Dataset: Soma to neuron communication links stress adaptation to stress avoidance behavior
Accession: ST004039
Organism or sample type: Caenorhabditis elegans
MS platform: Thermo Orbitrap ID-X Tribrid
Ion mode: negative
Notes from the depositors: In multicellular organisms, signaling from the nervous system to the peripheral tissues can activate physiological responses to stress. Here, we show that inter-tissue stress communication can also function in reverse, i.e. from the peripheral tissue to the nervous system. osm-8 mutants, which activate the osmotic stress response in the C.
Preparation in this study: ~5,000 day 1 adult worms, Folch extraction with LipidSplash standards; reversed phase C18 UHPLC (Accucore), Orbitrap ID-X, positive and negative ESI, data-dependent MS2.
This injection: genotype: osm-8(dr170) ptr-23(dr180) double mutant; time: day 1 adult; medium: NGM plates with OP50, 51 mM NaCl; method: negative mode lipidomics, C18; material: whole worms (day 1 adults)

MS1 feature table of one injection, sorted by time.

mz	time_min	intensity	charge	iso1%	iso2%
876.5953	6.27	1.3e5	-	-	-
417.2491	6.27	1.3e5	-	-	-
455.1452	6.27	1.2e5	-	-	-
330.1638	6.27	1.1e5	-	-	-
381.2410	6.27	1.1e5	-	-	-
441.2523	6.27	1.0e5	-	-	-
820.5130	6.27	1.0e5	-	-	-
561.3282	6.27	9.7e4	-	-	-
463.2546	6.27	9.5e4	-	-	-
359.1346	6.27	9.4e4	-	-	-
305.1242	6.27	8.5e4	-	-	-
481.2286	6.27	8.4e4	-	-	-
447.2598	6.27	8.0e4	-	-	-
756.5176	6.27	7.7e4	-	-	-
683.4759	6.27	7.5e4	-	-	-
392.1558	6.27	7.3e4	-	-	-
353.1967	6.27	7.0e4	-	-	-
455.2648	6.27	7.0e4	-	-	-
882.5834	6.27	6.9e4	-	-	-
452.1774	6.27	6.8e4	-	-	-
415.1606	6.27	5.8e4	-	-	-
369.2280	6.27	5.1e4	-	-	-
736.5185	6.30	1.5e5	-	-	-
445.2076	6.30	1.4e5	-	-	-
531.2810	6.30	1.3e5	-	-	-
549.2912	6.30	1.1e5	-	-	-
311.1131	6.30	1.0e5	-	-	-
301.0931	6.30	9.3e4	-	-	-
543.3900	6.30	8.3e4	-	-	-
327.1084	6.30	5.8e4	-	-	-
258.1427	6.30	5.7e4	-	-	-
910.5807	6.32	2.7e5	1	64	-
866.5550	6.32	1.0e5	-	-	-
858.5854	6.32	6.5e4	-	-	-
874.5806	6.35	2.7e5	-	-	-
729.4496	6.35	1.2e5	1	70	-
862.5809	6.35	8.5e4	-	-	-
411.3477	6.38	3.5e5	1	20	-
846.5279	6.38	2.3e5	1	62	-
799.4546	6.43	8.2e4	-	-	-
750.5341	6.45	2.5e5	1	43	-
796.5129	6.45	2.0e5	1	55	-
900.5958	6.45	9.5e4	1	55	-
669.5098	6.45	7.9e4	-	-	-
756.4600	6.48	2.4e5	1	41	-
698.5358	6.48	1.7e5	1	67	-
916.5307	6.48	8.0e4	-	-	-
856.5693	6.48	5.6e4	-	-	-
536.3718	6.50	2.4e5	-	-	-
453.3582	6.50	5.4e4	-	-	-
416.2367	6.50	4.6e4	-	-	-
872.5661	6.50	4.6e4	-	-	-
1048.5488	6.50	4.6e4	-	-	-
411.3839	6.53	2.6e5	1	29	-
712.5513	6.53	9.2e4	-	-	-
268.2362	6.53	8.0e4	-	-	-
860.4997	6.53	5.6e4	-	-	-
577.3225	6.53	4.9e4	-	-	-
389.1448	6.53	4.7e4	-	-	-
966.5460	6.55	4.0e5	1	66	21
448.2264	6.55	5.0e4	-	-	-
888.5212	6.55	4.8e4	-	-	-
476.2578	6.55	4.8e4	-	-	-
326.3144	6.55	4.7e4	-	-	-
485.3480	6.55	4.6e4	-	-	-
896.5643	6.58	2.5e5	1	46	-
755.4649	6.58	2.4e5	-	-	-
872.5426	6.58	1.4e5	1	53	-
353.2692	6.58	8.6e4	-	-	-
256.1998	6.58	8.2e4	-	-	-
559.3486	6.58	6.0e4	-	-	-
587.3070	6.58	5.4e4	-	-	-
551.3071	6.58	5.3e4	-	-	-
389.2541	6.58	5.2e4	-	-	-
469.3167	6.58	5.1e4	-	-	-
257.2120	6.58	4.8e4	-	-	-
267.1601	6.58	4.8e4	-	-	-
296.2674	6.58	4.7e4	-	-	-
439.3787	6.58	4.5e4	-	-	-
309.2797	6.60	3.7e5	1	21	-
870.5273	6.60	2.7e5	1	46	-
587.4889	6.60	1.6e5	-	-	-
469.3532	6.60	7.2e4	-	-	-
575.3436	6.60	6.2e4	-	-	-
353.3058	6.60	5.7e4	-	-	-
427.2698	6.60	5.5e4	-	-	-
443.3010	6.60	5.1e4	-	-	-
257.2397	6.60	5.1e4	-	-	-
382.3403	6.60	4.8e4	-	-	-
339.2173	6.60	4.7e4	-	-	-
479.4466	6.60	4.5e4	-	-	-
325.3110	6.63	1.8e5	-	-	-
311.2954	6.63	1.3e5	-	-	-
260.1219	6.63	1.2e5	-	-	-
547.2759	6.63	8.5e4	-	-	-
280.2362	6.63	6.3e4	-	-	-
397.2956	6.63	5.8e4	-	-	-
483.3688	6.63	5.7e4	-	-	-
485.3114	6.63	4.9e4	-	-	-
409.3318	6.63	4.9e4	-	-	-
